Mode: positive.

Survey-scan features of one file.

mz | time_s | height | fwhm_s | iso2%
630.230 | 257 | 2.5e4 | 6 | -
647.221 | 257 | 1.6e4 | 3 | -
692.229 | 257 | 1.5e4 | 10 | -
744.857 | 257 | 1.4e4 | 7 | -
645.244 | 257 | 1.4e4 | 3 | -
187.127 | 257 | 1.3e5 | 2 | -
653.070 | 257 | 2.3e4 | 4 | -
623.067 | 257 | 2.1e4 | 7 | -
609.878 | 257 | 2.1e4 | 4 | -
580.336 | 257 | 1.8e4 | 3 | -
652.409 | 257 | 1.7e4 | 8 | -
648.001 | 257 | 1.5e4 | 10 | -
659.759 | 257 | 1.4e4 | 3 | -
608.562 | 257 | 1.4e4 | 8 | -
761.472 | 257 | 1.3e4 | 5 | -
708.648 | 257 | 1.3e4 | 7 | -
632.227 | 257 | 1.3e4 | 7 | -
753.862 | 257 | 1.2e4 | 7 | -
558.324 | 257 | 1.2e4 | 5 | -
780.076 | 257 | 9.7e3 | 3 | -
609.044 | 257 | 3.1e4 | 4 | -
601.876 | 257 | 2.5e4 | 6 | -
595.197 | 257 | 2.1e4 | 4 | -
594.531 | 257 | 2.0e4 | 8 | -
479.143 | 257 | 2.0e4 | 3 | -
631.884 | 257 | 1.7e4 | 6 | -
762.670 | 257 | 1.7e4 | 5 | -
674.612 | 257 | 1.6e4 | 12 | -
700.835 | 257 | 1.6e4 | 2 | -
608.879 | 257 | 1.5e4 | 8 | -
691.240 | 257 | 1.5e4 | 5 | -
717.651 | 257 | 1.4e4 | 2 | -
618.360 | 257 | 1.3e4 | 7 | -
565.850 | 257 | 1.3e4 | 2 | -
664.615 | 257 | 1.3e4 | 10 | -
563.058 | 257 | 1.2e4 | 5 | -
710.632 | 257 | 1.0e4 | 4 | -
556.774 | 257 | 1.0e4 | 2 | -
630.393 | 258 | 2.3e4 | 6 | -
481.142 | 258 | 2.3e4 | 4 | -
674.415 | 258 | 2.1e4 | 4 | -
615.723 | 258 | 1.9e4 | 5 | -
601.057 | 258 | 1.7e4 | 7 | -
630.885 | 258 | 1.7e4 | 3 | -
557.682 | 258 | 1.6e4 | 8 | -
709.637 | 258 | 1.5e4 | 11 | -
745.058 | 258 | 1.3e4 | 7 | -
580.031 | 258 | 1.3e4 | 3 | -
571.696 | 258 | 1.3e4 | 3 | -
631.719 | 258 | 1.3e4 | 3 | -
696.436 | 258 | 1.3e4 | 3 | -
646.068 | 258 | 1.2e4 | 7 | -
709.842 | 258 | 1.2e4 | 3 | -
647.807 | 258 | 1.1e4 | 3 | -
859.534 | 258 | 1.1e4 | 7 | -
648.210 | 258 | 1.1e4 | 2 | -
789.468 | 258 | 1.0e4 | 3 | -
691.029 | 258 | 9.5e3 | 4 | -
816.485 | 258 | 8.5e3 | 2 | -
435.167 | 258 | 1.1e5 | 4 | 54
645.900 | 258 | 2.1e4 | 8 | -
579.862 | 258 | 1.9e4 | 8 | -
623.555 | 258 | 1.8e4 | 3 | -
638.568 | 258 | 1.7e4 | 4 | -
565.019 | 258 | 1.5e4 | 10 | -
675.250 | 258 | 1.5e4 | 6 | -
624.881 | 258 | 1.4e4 | 4 | -
562.347 | 258 | 1.4e4 | 6 | -
660.244 | 258 | 1.3e4 | 5 | -
771.266 | 258 | 1.3e4 | 8 | -
603.191 | 258 | 1.2e4 | 4 | -
565.181 | 258 | 1.2e4 | 8 | -
708.843 | 258 | 1.2e4 | 4 | -
576.028 | 258 | 1.1e4 | 4 | -
586.545 | 258 | 1.1e4 | 8 | -
691.038 | 258 | 1.1e4 | 7 | -
727.051 | 258 | 9.1e3 | 10 | -
601.710 | 258 | 2.5e4 | 12 | -
616.557 | 258 | 2.2e4 | 3 | -
580.523 | 258 | 2.0e4 | 11 | -
573.182 | 258 | 1.9e4 | 10 | -
637.741 | 258 | 1.8e4 | 4 | -
580.691 | 258 | 1.8e4 | 10 | -
579.036 | 258 | 1.7e4 | 3 | -
719.635 | 258 | 1.3e4 | 2 | -
623.232 | 258 | 1.2e4 | 4 | -
564.854 | 258 | 1.2e4 | 8 | -
581.794 | 258 | 1.2e4 | 2 | -
735.067 | 258 | 1.1e4 | 4 | -
625.543 | 258 | 1.0e4 | 4 | -
575.790 | 258 | 1.0e4 | 4 | -
744.067 | 258 | 9.3e3 | 11 | -
881.303 | 258 | 9.3e3 | 3 | -
848.275 | 258 | 9.1e3 | 4 | -
609.564 | 258 | 9.0e3 | 5 | -
609.213 | 259 | 2.3e4 | 9 | -
616.548 | 259 | 2.1e4 | 10 | -
594.199 | 259 | 1.9e4 | 3 | -
616.719 | 259 | 1.6e4 | 3 | -
593.711 | 259 | 1.6e4 | 8 | -
632.060 | 259 | 1.6e4 | 3 | -
665.609 | 259 | 1.2e4 | 12 | -
652.244 | 259 | 1.2e4 | 8 | -
600.712 | 259 | 1.2e4 | 6 | -
701.034 | 259 | 1.2e4 | 12 | -
753.471 | 259 | 1.1e4 | 4 | -
622.721 | 259 | 1.1e4 | 3 | -
591.700 | 259 | 1.1e4 | 4 | -
655.813 | 259 | 1.0e4 | 9 | -
701.829 | 259 | 9.9e3 | 8 | -
602.197 | 259 | 9.5e3 | 2 | -
634.725 | 259 | 9.5e3 | 4 | -
700.048 | 259 | 9.3e3 | 2 | -
638.992 | 259 | 8.9e3 | 2 | -
662.388 | 259 | 8.6e3 | 2 | -
544.333 | 259 | 8.5e3 | 3 | -
587.197 | 259 | 2.2e4 | 9 | -
587.031 | 259 | 2.1e4 | 11 | -
610.041 | 259 | 1.6e4 | 7 | -
586.208 | 259 | 1.6e4 | 4 | -
593.551 | 259 | 1.6e4 | 12 | -
600.881 | 259 | 1.4e4 | 3 | -
736.052 | 259 | 1.2e4 | 10 | -
816.493 | 259 | 1.1e4 | 3 | -
572.691 | 259 | 1.1e4 | 3 | -
673.626 | 259 | 1.0e4 | 4 | -
353.223 | 259 | 1.0e4 | 2 | -
727.647 | 259 | 9.6e3 | 5 | -
616.066 | 259 | 9.2e3 | 3 | -
871.529 | 259 | 8.3e3 | 11 | -
609.870 | 259 | 1.5e4 | 10 | -
579.541 | 259 | 1.1e4 | 3 | -
665.808 | 259 | 1.1e4 | 2 | -
668.747 | 259 | 1.0e4 | 4 | -
659.590 | 259 | 1.0e4 | 5 | -
556.767 | 259 | 9.0e3 | 2 | -
255.942 | 259 | 8.7e3 | 5 | -
753.458 | 259 | 8.5e3 | 4 | -
582.636 | 259 | 8.3e3 | 3 | -
630.578 | 259 | 1.8e4 | 13 | -
580.355 | 259 | 1.5e4 | 4 | -
113.964 | 259 | 1.4e4 | 89 | -
543.005 | 259 | 1.0e4 | 9 | -
644.902 | 259 | 8.9e3 | 3 | -
643.722 | 259 | 8.8e3 | 2 | -
571.537 | 260 | 1.3e4 | 10 | -
565.351 | 260 | 1.2e4 | 5 | -
660.575 | 260 | 1.2e4 | 7 | -
709.441 | 260 | 1.2e4 | 10 | -
568.781 | 260 | 1.1e4 | 4 | -
870.288 | 260 | 1.0e4 | 2 | -
574.937 | 260 | 9.9e3 | 5 | -
728.239 | 260 | 9.7e3 | 7 | -
664.823 | 260 | 9.3e3 | 11 | -
729.429 | 260 | 8.5e3 | 3 | -
586.862 | 260 | 1.6e4 | 3 | -
610.211 | 260 | 1.4e4 | 6 | -
602.530 | 260 | 1.3e4 | 5 | -
557.848 | 260 | 1.1e4 | 12 | -
709.835 | 260 | 1.1e4 | 10 | -
661.407 | 260 | 9.7e3 | 8 | -
647.396 | 260 | 8.8e3 | 3 | -
674.219 | 260 | 8.8e3 | 8 | -
550.345 | 261 | 1.5e4 | 3 | -
572.358 | 261 | 1.5e4 | 8 | -
199.181 | 261 | 1.4e4 | 2 | -
673.421 | 261 | 1.3e4 | 6 | -
243.152 | 261 | 1.1e4 | 4 | -
657.383 | 261 | 9.4e3 | 6 | -
621.578 | 261 | 9.3e3 | 3 | -
648.201 | 261 | 8.8e3 | 15 | -
624.221 | 261 | 1.2e4 | 2 | -
761.467 | 261 | 1.1e4 | 8 | -
693.421 | 261 | 8.6e3 | 5 | -
576.861 | 261 | 8.6e3 | 3 | -
664.410 | 261 | 8.4e3 | 3 | -
587.358 | 261 | 1.4e4 | 3 | -
615.734 | 261 | 1.3e4 | 2 | -
647.009 | 261 | 1.1e4 | 10 | -
811.485 | 261 | 1.1e4 | 5 | -
579.044 | 261 | 1.1e4 | 4 | -
728.444 | 261 | 1.0e4 | 4 | -
586.554 | 261 | 9.9e3 | 3 | -
621.782 | 261 | 9.4e3 | 5 | -
665.814 | 261 | 9.0e3 | 5 | -
617.381 | 262 | 1.5e4 | 8 | -
598.208 | 262 | 1.1e4 | 3 | -
639.393 | 262 | 1.8e4 | 12 | -
683.216 | 262 | 1.5e4 | 4 | -
600.885 | 262 | 1.3e4 | 7 | -
727.241 | 262 | 1.2e4 | 3 | -
740.455 | 262 | 1.0e4 | 6 | -
605.563 | 262 | 9.5e3 | 2 | -
601.211 | 262 | 9.3e3 | 3 | -
580.197 | 262 | 8.5e3 | 2 | -
671.394 | 262 | 8.3e3 | 8 | -
566.012 | 262 | 8.2e3 | 2 | -
609.053 | 262 | 1.8e4 | 2 | -
594.200 | 262 | 1.4e4 | 12 | -
587.704 | 262 | 1.1e4 | 2 | -
586.207 | 262 | 1.1e4 | 11 | -
430.294 | 263 | 1.4e5 | 2 | -
252.636 | 263 | 1.0e5 | 2 | -
504.263 | 263 | 6.6e4 | 2 | -
623.559 | 263 | 1.6e4 | 2 | -
638.227 | 263 | 1.4e4 | 7 | -
674.413 | 263 | 1.2e4 | 3 | -
576.204 | 263 | 1.1e4 | 3 | -
683.023 | 263 | 1.0e4 | 10 | -
629.388 | 263 | 9.9e3 | 4 | -
488.294 | 263 | 5.4e4 | 2 | -
414.299 | 263 | 3.9e4 | 3 | -
337.254 | 263 | 1.7e4 | 2 | -
527.010 | 263 | 1.4e4 | 2 | -
448.302 | 263 | 1.1e4 | 2 | -
604.349 | 263 | 9.2e3 | 7 | -
620.589 | 263 | 9.2e3 | 4 | -
674.421 | 263 | 1.5e4 | 14 | -
623.569 | 263 | 1.2e4 | 3 | -
700.832 | 263 | 1.1e4 | 6 | -
736.254 | 263 | 1.1e4 | 8 | -
528.669 | 263 | 1.1e4 | 2 | -
637.567 | 263 | 9.4e3 | 6 | -
588.208 | 263 | 9.0e3 | 3 | -
601.218 | 263 | 8.6e3 | 5 | -
543.338 | 264 | 1.4e4 | 3 | -
587.861 | 264 | 1.1e4 | 11 | -
602.539 | 264 | 9.8e3 | 4 | -
603.193 | 264 | 8.7e3 | 7 | -
261.110 | 264 | 8.1e4 | 3 | -
556.694 | 264 | 2.0e4 | 2 | -
541.690 | 264 | 1.8e4 | 2 | -
558.016 | 264 | 1.6e4 | 3 | -
647.212 | 264 | 1.1e4 | 2 | -
591.529 | 264 | 1.0e4 | 3 | -
665.409 | 264 | 8.3e3 | 8 | -
246.151 | 264 | 1.3e4 | 4 | -
595.031 | 264 | 1.0e4 | 8 | -
572.691 | 265 | 2.3e4 | 3 | -
571.039 | 265 | 2.1e4 | 3 | -
638.567 | 265 | 1.3e4 | 3 | -
629.395 | 265 | 1.0e4 | 6 | -
683.224 | 265 | 1.0e4 | 3 | -
623.225 | 265 | 9.6e3 | 13 | -
586.703 | 265 | 8.4e3 | 3 | -
600.725 | 265 | 2.6e4 | 3 | -
587.367 | 265 | 2.5e4 | 4 | -
585.719 | 265 | 2.5e4 | 2 | -
587.694 | 265 | 2.0e4 | 3 | -
600.381 | 265 | 1.9e4 | 3 | -
579.696 | 265 | 1.7e4 | 11 | -
727.251 | 265 | 8.8e3 | 5 | -
602.046 | 265 | 2.3e4 | 2 | -
615.724 | 265 | 2.0e4 | 3 | -
602.707 | 265 | 1.7e4 | 12 | -
624.712 | 265 | 1.2e4 | 10 | -
609.710 | 265 | 1.2e4 | 7 | -
255.945 | 265 | 1.0e4 | 5 | -
718.647 | 265 | 9.5e3 | 9 | -
727.454 | 265 | 9.0e3 | 8 | -
616.721 | 266 | 2.3e4 | 3 | -
615.065 | 266 | 2.3e4 | 2 | -
617.046 | 266 | 2.1e4 | 3 | -
632.051 | 266 | 1.1e4 | 5 | -
631.389 | 266 | 2.1e4 | 7 | -
629.736 | 266 | 1.9e4 | 2 | -
646.066 | 266 | 1.6e4 | 3 | -
632.060 | 266 | 1.3e4 | 3 | -
644.750 | 266 | 2.0e4 | 3 | -
630.395 | 266 | 1.9e4 | 9 | -
659.417 | 266 | 1.2e4 | 3 | -
638.733 | 266 | 9.4e3 | 3 | -
591.360 | 266 | 8.7e3 | 3 | -
659.093 | 267 | 1.4e4 | 2 | -
601.874 | 267 | 1.2e4 | 13 | -
660.746 | 267 | 1.1e4 | 3 | -
500.065 | 267 | 9.9e3 | 2 | -
675.753 | 267 | 1.1e4 | 2 | -
673.765 | 267 | 9.9e3 | 2 | -
511.073 | 267 | 8.6e3 | 2 | -
631.063 | 267 | 1.1e4 | 4 | -
522.331 | 267 | 9.4e3 | 2 | -
624.723 | 267 | 8.2e3 | 3 | -
231.907 | 268 | 1.0e4 | 118 | -
616.221 | 268 | 9.3e3 | 10 | -
624.059 | 268 | 8.6e3 | 1 | -
544.341 | 268 | 1.2e4 | 2 | -
533.333 | 268 | 8.9e3 | 2 | -
542.844 | 268 | 8.9e3 | 3 | -
533.085 | 268 | 8.6e3 | 2 | -
531.851 | 268 | 8.6e3 | 1 | -
673.421 | 268 | 8.5e3 | 10 | -
623.568 | 268 | 9.8e3 | 8 | -
544.093 | 268 | 8.8e3 | 2 | -
608.886 | 268 | 8.4e3 | 2 | -
464.281 | 269 | 1.4e4 | 3 | -
566.354 | 269 | 8.6e3 | 2 | -
638.226 | 270 | 8.9e3 | 13 | -
587.034 | 270 | 9.2e3 | 7 | -
232.928 | 271 | 1.0e5 | 2 | -
198.940 | 271 | 1.6e4 | 3 | -
255.945 | 271 | 1.1e4 | 3 | -
595.200 | 271 | 9.3e3 | 8 | -
579.863 | 272 | 1.0e4 | 10 | -
206.067 | 272 | 8.7e3 | 2 | -
464.282 | 275 | 1.8e4 | 3 | -
414.300 | 275 | 1.4e4 | 3 | -
538.250 | 275 | 1.3e4 | 3 | -
250.177 | 279 | 8.6e3 | 7 | -
158.156 | 279 | 8.6e4 | 3 | -
448.305 | 280 | 1.7e4 | 3 | -
160.987 | 281 | 8.3e3 | 108 | -
271.191 | 282 | 1.0e4 | 3 | -
271.188 | 282 | 8.5e3 | 3 | -
225.195 | 283 | 3.9e4 | 3 | -
292.150 | 284 | 1.7e4 | 3 | -
156.041 | 285 | 9.2e3 | 117 | -
158.027 | 286 | 2.6e4 | 115 | -
97.992 | 289 | 3.8e4 | 113 | -
355.263 | 290 | 2.4e4 | 3 | -
309.132 | 291 | 6.6e4 | 3 | -
143.997 | 292 | 2.4e4 | 73 | -
128.019 | 293 | 9.3e3 | 115 | -
299.183 | 294 | 2.9e4 | 3 | -
235.633 | 294 | 9.2e3 | 3 | -
253.642 | 294 | 8.9e3 | 3 | -
339.269 | 294 | 8.2e3 | 3 | -
488.268 | 294 | 4.5e4 | 3 | -
472.301 | 294 | 4.0e4 | 3 | -
244.638 | 294 | 2.4e4 | 3 | -
432.310 | 294 | 2.2e4 | 3 | -
414.507 | 294 | 1.2e4 | 2 | -
265.153 | 294 | 1.1e4 | 2 | -
230.249 | 295 | 2.6e4 | 3 | -
230.246 | 295 | 2.3e4 | 2 | -
290.267 | 297 | 8.5e4 | 2 | -
255.945 | 297 | 1.1e4 | 19 | -
130.967 | 298 | 2.6e4 | 103 | -
232.928 | 301 | 1.0e5 | 1 | -
279.092 | 301 | 5.8e4 | 1 | -
298.042 | 301 | 4.3e4 | 1 | -
188.918 | 301 | 1.4e4 | 1 | -
318.875 | 301 | 1.3e4 | 3 | -
488.267 | 301 | 9.7e4 | 3 | 3
472.303 | 301 | 7.6e4 | 3 | -
432.311 | 301 | 6.6e4 | 3 | -
244.638 | 301 | 4.9e4 | 3 | -
414.507 | 301 | 3.0e4 | 2 | -
265.153 | 301 | 2.5e4 | 3 | -
235.633 | 301 | 1.8e4 | 4 | -
256.148 | 301 | 1.8e4 | 2 | -
253.642 | 301 | 1.5e4 | 3 | -
339.267 | 301 | 1.3e4 | 3 | -
469.294 | 301 | 1.0e4 | 2 | -
288.291 | 305 | 2.7e4 | 2 | -
318.105 | 305 | 1.4e4 | 6 | -
535.205 | 306 | 6.0e4 | 4 | 106
526.196 | 306 | 1.8e4 | 2 | 90
116.052 | 306 | 1.2e4 | 2 | -
538.205 | 307 | 1.2e4 | 3 | -
142.977 | 308 | 3.4e4 | 119 | -
214.251 | 309 | 8.4e3 | 3 | -
128.951 | 309 | 1.4e4 | 119 | -
112.978 | 310 | 1.4e4 | 112 | -
272.936 | 310 | 8.3e3 | 4 | -
184.003 | 310 | 1.2e4 | 109 | -
255.942 | 310 | 1.1e4 | 5 | -
158.961 | 312 | 1.0e4 | 113 | -
272.933 | 314 | 8.8e3 | 11 | -
462.341 | 316 | 8.3e3 | 3 | -
280.263 | 319 | 1.0e4 | 3 | -
174.129 | 319 | 9.0e4 | 3 | -
387.323 | 319 | 5.1e4 | 2 | -
324.234 | 320 | 9.2e3 | 3 | -
255.945 | 321 | 1.1e4 | 45 | -
123.040 | 323 | 1.2e4 | 114 | -
272.933 | 323 | 8.5e3 | 8 | -
437.194 | 325 | 2.1e4 | 3 | -
429.368 | 326 | 2.3e4 | 3 | -
346.198 | 326 | 1.8e4 | 3 | -
475.221 | 327 | 9.3e4 | 3 | 8
238.109 | 327 | 2.0e4 | 3 | -
459.465 | 327 | 1.5e4 | 2 | -
238.112 | 327 | 1.7e4 | 3 | -
288.197 | 328 | 1.1e4 | 3 | -
413.337 | 328 | 6.7e4 | 3 | 4
302.305 | 329 | 4.0e4 | 3 | -
225.090 | 330 | 2.1e4 | 3 | -
468.307 | 330 | 1.1e4 | 3 | -
457.230 | 330 | 8.8e3 | 3 | -
232.928 | 331 | 1.0e5 | 2 | -
298.042 | 331 | 3.8e4 | 2 | -
188.918 | 331 | 1.6e4 | 2 | -
316.053 | 331 | 1.2e4 | 1 | -
318.875 | 331 | 1.2e4 | 2 | -
101.950 | 331 | 1.2e4 | 30 | -
214.090 | 331 | 4.6e4 | 114 | -
167.012 | 331 | 1.4e4 | 107 | -
539.209 | 331 | 1.1e4 | 3 | -
239.966 | 331 | 8.7e3 | 19 | -
